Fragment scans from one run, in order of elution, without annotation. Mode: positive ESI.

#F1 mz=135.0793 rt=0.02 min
{"masses": [84.032, 93.045, 94.053, 135.079],
 "heights": [119, 1000, 819, 624]}

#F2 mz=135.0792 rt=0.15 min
{"masses": [83.025, 84.033, 93.045, 94.053, 135.079],
 "heights": [40, 137, 1000, 828, 626]}

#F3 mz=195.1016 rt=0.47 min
{"masses": [55.019, 57.034, 67.055, 69.034, 71.014, 79.055, 81.071, 83.050, 91.055, 93.070, 95.050, 97.065, 101.060, 107.050, 109.065, 121.065, 131.086, 149.096],
 "heights": [129, 334, 1000, 83, 101, 382, 262, 132, 273, 280, 555, 219, 191, 93, 151, 334, 165, 133]}

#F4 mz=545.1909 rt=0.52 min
{"masses": [56.966, 84.960, 155.002, 157.017, 161.012, 169.017, 173.012, 187.028, 191.022, 194.079, 199.028, 211.028, 213.043, 217.038, 245.033, 257.033, 284.110, 315.075],
 "heights": [101, 125, 236, 74, 66, 182, 378, 161, 97, 63, 55, 54, 80, 55, 176, 199, 1000, 924]}

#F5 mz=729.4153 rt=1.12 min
{"masses": [66.900, 113.060, 417.014, 445.242, 457.243, 475.254, 563.427, 645.789, 729.415],
 "heights": [36, 62, 44, 138, 44, 320, 41, 40, 1000]}

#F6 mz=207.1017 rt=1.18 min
{"masses": [54.050, 70.066, 82.066, 105.070, 107.086, 127.939, 131.049, 133.101, 143.085, 145.101, 149.060, 161.096, 179.105, 179.119, 189.091, 207.099],
 "heights": [50, 165, 126, 450, 259, 63, 142, 401, 229, 591, 466, 1000, 79, 384, 468, 724]}

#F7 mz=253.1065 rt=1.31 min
{"masses": [57.034, 69.034, 69.071, 75.045, 93.055, 105.070, 145.101, 161.060, 161.117, 162.079, 173.096, 175.075, 189.091, 207.101, 217.086, 235.060, 235.096, 253.106],
 "heights": [230, 842, 515, 449, 427, 220, 264, 904, 264, 435, 247, 186, 945, 690, 515, 336, 265, 1000]}

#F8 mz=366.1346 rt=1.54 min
{"masses": [56.966, 84.961, 203.092, 269.116, 279.101, 297.112, 315.123, 325.107, 331.139, 343.118],
 "heights": [56, 73, 47, 46, 69, 645, 1000, 233, 46, 628]}

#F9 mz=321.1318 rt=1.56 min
{"masses": [164.045, 175.061, 203.053, 219.090, 231.124, 277.131, 321.131],
 "heights": [89, 104, 620, 77, 131, 123, 1000]}

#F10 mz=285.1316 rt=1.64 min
{"masses": [61.893, 223.086, 267.113, 285.131],
 "heights": [55, 92, 210, 1000]}

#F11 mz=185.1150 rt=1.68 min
{"masses": [84.960, 102.971, 114.957, 115.965, 116.972, 117.980, 120.981, 125.986, 132.967, 133.974, 143.997, 161.970, 162.007, 185.116],
 "heights": [1000, 244, 63, 41, 259, 396, 96, 46, 57, 51, 128, 65, 147, 126]}

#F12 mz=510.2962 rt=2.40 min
{"masses": [143.824, 181.096, 182.105, 199.108, 200.116, 303.206, 321.217, 321.251, 341.799, 466.219, 492.224, 510.301],
 "heights": [35, 70, 89, 56, 310, 82, 834, 62, 35, 55, 39, 1000]}

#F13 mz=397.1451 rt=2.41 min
{"masses": [135.081, 229.070, 230.075, 320.127, 321.129, 397.144],
 "heights": [40, 213, 189, 84, 1000, 604]}

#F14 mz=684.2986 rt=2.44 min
{"masses": [91.964, 101.935, 430.198, 474.225, 582.844, 684.298],
 "heights": [66, 47, 726, 1000, 48, 745]}

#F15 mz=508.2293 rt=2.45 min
{"masses": [120.006, 212.068, 238.083, 266.115, 322.814, 348.156, 350.174, 392.182, 422.192, 464.205, 490.231, 508.231],
 "heights": [53, 19, 108, 14, 13, 16, 16, 29, 29, 180, 105, 1000]}

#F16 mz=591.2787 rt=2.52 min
{"masses": [207.098, 240.100, 406.198, 424.206, 429.215, 497.253, 515.263, 591.279],
 "heights": [94, 42, 73, 90, 109, 67, 1000, 629]}

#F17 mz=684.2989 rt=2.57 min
{"masses": [321.133, 339.146, 412.186, 430.198, 474.225, 684.293],
 "heights": [44, 46, 73, 669, 1000, 658]}

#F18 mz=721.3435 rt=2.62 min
{"masses": [91.055, 108.081, 120.081, 122.097, 132.081, 146.096, 171.079, 182.045, 200.108, 236.108, 264.138, 301.117, 318.144, 389.222, 407.231, 415.237, 645.326, 721.343],
 "heights": [140, 155, 76, 84, 96, 115, 84, 75, 82, 79, 75, 68, 165, 85, 84, 165, 136, 1000]}

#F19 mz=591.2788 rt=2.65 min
{"masses": [87.977, 100.119, 221.946, 424.206, 515.263, 591.277],
 "heights": [57, 66, 59, 112, 1000, 499]}

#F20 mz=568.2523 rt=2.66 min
{"masses": [316.975, 357.153, 415.240, 448.208, 492.235, 568.249],
 "heights": [59, 134, 75, 1000, 953, 935]}

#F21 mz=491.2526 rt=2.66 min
{"masses": [146.097, 238.083, 333.150, 374.913, 473.240, 475.115, 491.252],
 "heights": [212, 73, 44, 47, 119, 39, 1000]}

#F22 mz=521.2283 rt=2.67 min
{"masses": [86.974, 91.055, 107.148, 160.076, 189.078, 280.135, 290.143, 293.128, 318.136, 336.146, 409.190, 427.201, 503.221, 521.225],
 "heights": [49, 55, 48, 85, 112, 51, 96, 134, 521, 306, 299, 1000, 80, 86]}

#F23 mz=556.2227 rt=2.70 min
{"masses": [91.054, 202.053, 220.065, 237.057, 258.287, 264.055, 282.063, 290.070, 367.234, 422.163, 436.179, 440.175, 454.190, 462.199, 480.206, 492.205, 498.213, 510.215],
 "heights": [76, 109, 91, 75, 68, 202, 86, 272, 71, 232, 1000, 66, 439, 77, 708, 149, 195, 589]}

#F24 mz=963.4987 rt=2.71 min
{"masses": [238.083, 448.209, 492.235, 494.251],
 "heights": [93, 187, 507, 1000]}

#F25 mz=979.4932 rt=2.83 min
{"masses": [238.083, 448.209, 492.235, 510.245],
 "heights": [139, 530, 1000, 830]}

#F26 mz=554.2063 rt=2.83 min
{"masses": [175.028, 202.053, 228.069, 246.081, 264.054, 272.059, 290.069, 308.080, 354.100, 372.111, 382.134, 400.143, 464.173, 482.184, 490.190, 508.197, 510.179, 536.192],
 "heights": [151, 112, 144, 88, 108, 145, 615, 418, 393, 274, 60, 93, 1000, 224, 487, 106, 377, 58]}

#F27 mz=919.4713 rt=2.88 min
{"masses": [238.084, 448.209, 450.225, 492.236],
 "heights": [97, 316, 792, 1000]}

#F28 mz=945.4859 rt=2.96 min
{"masses": [238.084, 448.208, 476.240, 492.235],
 "heights": [106, 330, 708, 1000]}

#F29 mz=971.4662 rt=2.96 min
{"masses": [238.084, 240.099, 448.209, 449.212, 474.225, 476.241, 492.235, 493.239, 518.214],
 "heights": [95, 43, 100, 60, 234, 1000, 213, 152, 321]}

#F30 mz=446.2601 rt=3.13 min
{"masses": [77.006, 79.926, 91.055, 95.016, 99.044, 145.068, 147.047, 189.094, 233.120, 252.792, 321.173],
 "heights": [243, 54, 60, 1000, 43, 621, 350, 223, 220, 60, 559]}

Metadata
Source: Solanum tuberosum
MS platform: Orbitrap
Material: tuber skin (periderm)
Extract: methanol with 1% acetic acid
